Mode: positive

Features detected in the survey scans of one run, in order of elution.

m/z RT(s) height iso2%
400.302 520 2.4e3 -
403.238 520 4.1e3 -
230.138 520 4.1e3 -
300.095 520 2.6e3 -
347.174 520 2.4e3 -
426.220 520 2.4e3 -
504.360 520 7.7e3 -
220.026 520 6.6e3 -
481.285 520 4.4e3 -
459.299 521 8.4e3 -
621.437 521 3.1e3 -
235.043 522 3.7e3 -
359.235 523 5.7e3 -
100.075 523 2.8e3 -
151.087 523 2.3e3 -
177.113 523 3.7e3 -
245.099 523 3.6e3 -
189.113 524 5.2e3 -
239.149 524 2.3e3 -
229.139 524 9.8e3 -
151.094 524 2.3e3 -
306.133 524 2.5e3 -
834.237 525 2.4e3 -
561.408 525 2.6e3 -
301.072 525 3.0e3 -
321.314 526 4.3e3 -
163.096 526 4.7e3 -
230.141 526 3.8e3 -
152.117 526 3.1e3 -
139.096 526 3.5e3 -
270.279 526 2.3e3 -
175.095 527 2.6e3 -
236.070 527 5.1e3 -
190.107 528 4.0e3 -
280.095 528 3.6e3 -
126.067 528 2.3e3 -
783.573 529 2.9e3 -
406.264 530 3.7e3 -
231.132 530 2.3e3 -
245.099 531 3.6e3 -
